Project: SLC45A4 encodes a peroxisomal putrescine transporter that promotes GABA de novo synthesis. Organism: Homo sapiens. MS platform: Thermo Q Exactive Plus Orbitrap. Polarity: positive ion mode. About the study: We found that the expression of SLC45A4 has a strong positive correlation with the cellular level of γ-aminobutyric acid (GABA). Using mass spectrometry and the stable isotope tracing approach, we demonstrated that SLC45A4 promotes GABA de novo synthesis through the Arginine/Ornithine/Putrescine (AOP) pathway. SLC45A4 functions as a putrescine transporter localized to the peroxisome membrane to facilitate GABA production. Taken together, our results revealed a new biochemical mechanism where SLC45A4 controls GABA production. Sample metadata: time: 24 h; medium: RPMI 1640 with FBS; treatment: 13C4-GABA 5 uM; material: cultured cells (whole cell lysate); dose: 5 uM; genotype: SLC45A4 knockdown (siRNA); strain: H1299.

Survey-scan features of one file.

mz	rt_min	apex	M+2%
254.044	9.05	6.0e4	-
186.024	9.05	3.6e4	-
260.044	9.06	2.2e5	-
204.016	9.07	1.0e5	-
178.008	9.07	3.4e4	-
133.133	9.07	7.2e4	-
112.979	9.10	5.2e4	-
359.991	9.10	4.4e4	-
219.017	9.11	6.6e4	-
219.037	9.11	4.1e4	-
275.976	9.12	3.3e4	-
159.016	9.14	5.3e4	-
176.023	9.14	4.4e4	-
282.013	9.14	3.4e4	-
257.959	9.16	3.3e4	-
414.953	9.17	4.0e4	-
184.003	9.17	4.4e4	-
214.953	9.18	3.4e4	-
298.994	9.20	4.2e4	-
254.996	9.21	7.0e4	-
480.978	9.21	5.0e4	-
325.019	9.21	3.7e4	-
173.078	9.22	5.8e4	-
242.052	9.23	2.5e5	-
139.018	9.23	9.4e4	-
136.078	9.23	7.5e4	-
202.027	9.23	4.1e4	-
340.021	9.23	3.2e4	-
404.992	9.24	4.8e4	-
322.005	9.24	3.4e4	-
455.979	9.25	9.3e4	-
240.999	9.25	5.5e4	-
457.959	9.25	5.2e4	-
364.016	9.25	5.3e4	-
379.993	9.26	2.2e5	-
206.027	9.26	9.9e4	-
213.970	9.26	6.9e4	-
301.949	9.26	5.1e4	-
337.983	9.27	4.7e4	-
440.002	9.27	3.8e4	-
298.986	9.28	4.4e4	-
265.177	9.28	4.3e4	-
225.997	9.29	3.5e4	-
496.956	9.30	1.8e5	-
420.970	9.30	2.4e5	-
177.050	9.30	6.1e4	-
578.959	9.30	3.6e4	-
136.078	9.32	6.8e4	-
322.989	9.34	5.9e4	-
170.165	9.35	8.0e4	-
502.973	9.35	6.0e4	-
339.970	9.36	5.1e4	-
229.118	9.36	3.3e4	-
136.078	9.40	7.7e4	-
136.078	9.45	8.7e4	-
245.113	9.49	2.2e5	-
240.956	9.51	3.8e4	-
259.951	9.51	1.9e5	-
142.938	9.51	1.8e5	-
218.974	9.51	1.7e5	-
376.963	9.51	3.8e4	-
260.001	9.52	1.6e5	-
281.933	9.53	9.8e4	-
164.920	9.53	9.7e4	-
357.919	9.53	7.3e4	-
240.906	9.53	5.0e4	-
136.078	9.53	9.2e4	-
322.909	9.53	7.6e4	-
398.895	9.53	3.2e4	-
360.906	9.55	3.4e4	-
274.959	9.56	5.2e4	-
284.870	9.56	4.1e4	-
136.078	9.57	8.6e4	-
262.888	9.57	6.5e4	-
231.097	9.60	9.5e4	-
257.932	9.61	2.5e5	-
136.078	9.64	9.4e4	-
668.016	9.66	5.5e4	-
138.055	9.66	4.7e4	-
630.070	9.66	1.7e5	-
625.114	9.66	1.4e5	-
422.035	9.66	4.8e4	-
186.076	9.66	3.9e4	-
204.086	9.67	1.6e5	-
646.034	9.67	9.4e4	-
652.052	9.67	7.2e4	-
406.279	9.68	2.6e5	-
370.052	9.69	7.3e4	-
205.082	9.70	5.8e4	-
229.198	9.71	3.5e4	-
136.078	9.72	9.4e4	-
388.211	9.72	6.7e4	-
129.102	9.72	2.2e5	-
188.128	9.72	5.1e4	-
407.283	9.73	5.9e4	-
666.120	9.74	5.4e4	-
436.341	9.74	4.3e4	-
327.141	9.74	3.9e4	-
416.373	9.75	4.1e4	-
157.080	9.75	5.2e4	-
205.068	9.75	3.2e4	-
686.097	9.77	1.4e5	-
110.072	9.77	6.0e4	-
784.065	9.77	5.8e4	-
189.073	9.77	4.7e4	-
400.518	9.77	4.3e4	-
702.062	9.77	4.9e4	-
164.056	9.77	4.5e4	-
351.535	9.79	8.4e4	-
332.561	9.79	6.0e4	-
708.079	9.79	4.7e4	-
137.059	9.79	3.3e4	-
235.154	9.80	3.7e4	-
124.059	9.81	7.7e4	-
335.073	9.81	7.7e4	-
130.123	9.81	3.3e4	-
118.065	9.81	3.6e4	-
191.066	9.85	1.3e5	-
279.920	9.85	4.2e4	-
333.152	9.85	3.8e4	-
282.932	9.85	3.5e4	-
431.384	9.87	4.0e4	-
251.979	9.87	3.6e4	-
162.907	9.88	3.6e4	-
183.102	9.88	3.3e4	-
327.079	9.90	1.3e5	-
349.061	9.90	3.5e4	-
384.071	9.90	3.3e4	-
350.155	9.90	3.2e4	-
325.043	9.92	1.1e5	-
185.117	9.95	3.4e4	-
611.026	9.96	3.5e4	-
212.043	9.97	2.2e5	-
584.088	9.97	2.2e5	-
422.035	9.97	9.0e4	-
315.058	9.97	8.7e4	-
589.044	9.98	8.3e4	-
259.154	9.98	3.2e4	-
405.009	9.98	7.5e4	-
112.051	10.01	3.7e4	-
111.056	10.02	6.3e4	-
188.092	10.05	3.9e4	-
147.080	10.10	3.2e4	-
170.117	10.13	5.9e4	-
384.207	10.14	6.6e4	-
233.078	10.15	6.2e4	-
203.091	10.15	3.2e4	-
365.135	10.16	5.4e4	-
337.104	10.17	6.5e4	-
261.109	10.17	1.6e5	-
108.056	10.18	5.7e4	-
136.078	10.19	4.8e4	-
413.266	10.19	3.6e4	-
224.979	10.21	5.2e4	-
265.955	10.24	7.2e4	-
168.946	10.24	4.5e4	-
278.994	10.25	3.7e4	-
136.078	10.27	4.2e4	-
362.928	10.29	3.5e4	-
157.049	10.30	3.8e4	-
378.960	10.32	6.9e4	-
296.956	10.32	6.2e4	-
338.341	10.36	7.2e4	-
460.962	10.36	3.6e4	-
223.074	10.38	3.6e4	-
302.973	10.43	1.3e5	-
339.970	10.45	3.3e4	-
344.984	10.46	1.5e5	-
426.987	10.47	5.7e4	-
263.087	10.48	6.4e4	-
450.018	10.50	6.6e4	-
324.059	10.57	4.5e4	-
249.071	10.57	6.4e4	-
286.942	10.58	5.6e4	-
170.057	10.59	8.8e4	-
203.150	10.62	7.2e4	-
112.051	10.65	4.3e4	-
149.128	10.66	5.2e4	-
180.159	10.69	3.6e4	-
422.035	10.82	7.2e4	-
156.042	10.86	9.1e4	-
291.129	10.96	3.4e4	-
316.951	10.98	3.2e4	-
376.973	11.04	3.7e4	-
598.067	11.12	8.5e4	-
423.031	11.12	5.9e4	-
260.010	11.12	4.6e4	-
399.144	11.13	1.2e5	-
479.982	11.13	4.0e4	-
401.050	11.14	8.1e4	-
366.040	11.14	7.4e4	-
458.001	11.16	3.8e4	-
304.066	11.16	3.5e4	-
335.946	11.17	5.2e4	-
177.957	11.26	6.0e4	-
354.866	11.28	3.8e4	-
275.934	11.29	8.9e4	-
236.944	11.29	4.9e4	-
279.005	11.30	1.3e5	-
256.889	11.30	3.1e4	-
376.923	11.31	9.8e4	-
297.916	11.32	1.4e5	-
243.983	11.32	4.1e4	-
417.949	11.32	3.3e4	-
237.978	11.32	1.7e5	-
316.961	11.34	6.3e4	-
218.934	11.41	1.1e5	-
300.937	11.47	2.4e5	-
240.925	11.49	5.4e4	-
197.193	11.51	5.8e4	-
404.025	11.52	3.3e4	-
335.181	11.52	6.2e4	-
151.168	11.54	3.5e4	-
181.164	11.56	9.6e4	-
398.904	11.56	6.7e4	-
376.848	11.56	4.1e4	-
179.155	11.57	1.5e5	-
338.892	11.57	8.5e4	-
281.942	11.62	5.3e4	-
529.985	11.65	7.9e4	-
586.975	11.67	3.4e4	-
567.931	11.68	3.6e4	-
299.110	11.68	3.8e4	-
401.206	11.81	1.2e5	-
193.122	11.85	7.2e4	-
420.278	11.86	9.3e4	-
449.337	11.87	6.1e4	-
202.143	11.88	3.5e4	-
286.248	11.89	4.0e4	-
445.382	11.97	3.2e4	-
313.088	11.98	5.0e4	-
112.087	12.02	7.1e4	-
197.100	12.02	3.8e4	-
373.175	12.03	4.6e4	-
282.041	12.03	6.0e4	-
129.113	12.04	5.1e4	-
291.097	12.06	6.1e4	-
332.124	12.06	3.7e4	-
176.116	12.07	7.0e4	-
304.032	12.07	5.1e4	-
237.093	12.07	4.8e4	-
262.050	12.07	4.1e4	-
127.098	12.08	1.3e5	-
364.044	12.08	5.9e4	-
335.070	12.08	4.8e4	-
192.123	12.09	1.7e5	-
373.100	12.10	5.7e4	-
271.107	12.10	3.8e4	-
130.097	12.10	2.6e5	-
402.000	12.10	3.3e4	-
297.114	12.12	3.3e4	-
128.174	12.15	5.4e4	-
111.148	12.15	2.2e5	-
119.118	12.15	5.7e4	-
326.013	12.15	4.8e4	-
102.092	12.16	2.7e5	-
127.143	12.17	1.0e5	-
228.037	12.19	5.1e4	-
323.067	12.19	3.8e4	-
186.077	12.22	4.2e4	-
111.039	12.24	3.2e4	-
116.071	12.38	1.6e5	-
502.002	12.46	8.8e4	-
133.097	12.50	2.2e5	-
121.124	12.50	1.7e5	-
138.128	12.51	1.9e5	-
121.102	12.51	7.3e4	-
140.141	12.55	7.1e4	-
76.103	12.55	5.1e4	-
123.112	12.56	3.6e4	-
91.114	12.61	6.5e4	-
180.109	12.66	5.9e4	-
613.158	12.69	6.1e4	-
117.114	12.75	4.6e4	-
156.166	12.75	3.8e4	-
147.113	12.76	8.8e4	-
253.131	12.77	3.2e4	-
138.136	12.77	7.6e4	-
107.142	12.77	3.6e4	-
92.131	12.83	8.4e4	-
136.121	12.84	3.2e4	-
110.142	12.88	5.3e4	-
483.991	12.90	4.8e4	-
159.016	12.92	3.3e4	-
480.909	12.93	3.9e4	-
146.165	12.96	6.3e4	-
260.044	13.03	9.4e4	-
203.223	13.03	7.1e4	-
458.926	13.03	3.3e4	-
246.181	13.04	5.3e4	-
189.159	13.05	4.8e4	-
202.056	13.07	3.2e4	-
523.997	13.16	3.8e4	-
247.093	13.19	4.4e4	-
180.161	13.20	3.4e4	-
257.932	13.23	4.4e4	-
180.161	13.23	3.3e4	-
112.051	13.25	7.7e4	-
322.909	13.30	3.3e4	-
297.906	13.33	3.8e4	-
218.975	13.36	3.6e4	-
142.938	13.37	1.5e5	-
144.102	13.38	3.7e4	-
161.128	13.39	1.1e5	-
262.897	13.39	6.4e4	-
529.985	13.41	3.4e4	-
407.283	13.54	3.2e4	-
262.906	13.56	1.8e5	-
240.924	13.60	6.7e4	-
158.922	13.61	4.8e4	-
300.891	13.62	5.1e4	-
360.874	13.68	5.3e4	-
240.916	13.71	4.4e4	-
340.884	13.75	3.4e4	-
183.974	13.78	3.2e4	-
413.265	13.99	3.8e4	-
322.919	14.02	1.0e5	-
382.939	14.03	6.4e4	-
185.128	14.06	5.7e4	-
369.249	14.10	6.6e4	-
130.159	14.19	1.7e5	-
243.157	14.47	5.6e4	-
338.341	14.58	6.0e4	-
344.900	15.10	3.7e4	-
157.083	15.29	4.6e4	-
244.932	15.30	5.1e4	-
368.945	15.40	4.2e4	-
286.942	15.42	8.9e4	-
426.987	15.43	1.4e5	-
263.984	15.43	6.7e4	-
302.973	15.45	2.1e5	-
384.976	15.45	3.3e4	-
344.984	15.47	2.5e5	-
404.922	15.47	5.5e4	-
247.003	15.50	1.0e5	-
204.016	15.58	3.5e4	-
617.822	15.60	4.7e4	-
988.309	15.60	3.4e4	-
617.947	15.60	6.1e4	-
706.224	15.60	3.8e4	-
618.072	15.62	6.8e4	-
142.035	15.62	4.0e4	-
705.938	15.62	3.7e4	-
117.114	15.63	4.9e4	-
278.955	15.64	6.8e4	-
180.109	15.64	5.3e4	-
420.970	15.69	1.5e5	-
176.023	15.69	3.4e4	-
184.045	15.70	9.6e4	-
260.044	15.70	8.4e4	-
378.960	15.70	4.1e4	-
198.989	15.70	1.4e5	-
158.996	15.70	8.6e4	-
299.970	15.70	3.4e4	-
177.007	15.71	6.2e4	-
146.165	15.71	6.1e4	-
202.056	15.71	3.7e4	-
203.223	15.72	7.3e4	-
502.973	15.72	6.1e4	-
618.198	15.72	4.3e4	-
116.986	15.72	4.3e4	-
219.017	15.73	3.2e4	-
259.951	15.74	5.4e4	-
322.909	15.76	5.2e4	-
281.933	15.78	4.1e4	-
240.999	15.78	3.9e4	-
90.092	15.80	1.1e5	-
139.050	15.81	1.0e5	-
234.170	15.81	6.3e4	-
128.071	15.82	4.3e4	-
262.897	15.84	6.0e4	-
166.107	15.84	4.3e4	-
252.144	15.84	5.8e4	-
206.138	15.85	8.2e4	-
184.073	15.86	1.8e5	-
193.130	15.86	1.7e5	-
175.119	15.86	1.6e5	-
284.879	15.86	3.2e4	-
164.092	15.86	4.4e4	-
143.081	15.88	4.0e4	-
262.906	15.90	1.5e5	-
240.924	15.90	4.7e4	-
204.922	15.94	3.4e4	-
300.891	15.95	4.6e4	-
205.068	15.96	7.3e4	-
180.904	15.96	4.6e4	-
156.077	15.97	1.6e5	-
327.141	15.97	7.4e4	-
271.078	15.97	5.0e4	-
353.229	15.97	4.8e4	-
284.888	15.98	5.8e4	-
242.907	16.00	7.0e4	-
340.883	16.01	4.5e4	-
133.097	16.02	6.6e4	-
246.933	16.03	5.7e4	-
235.117	16.04	3.3e4	-
779.516	16.14	3.9e4	-
714.474	16.15	3.3e4	-
779.426	16.15	3.3e4	-
714.891	16.16	3.5e4	-
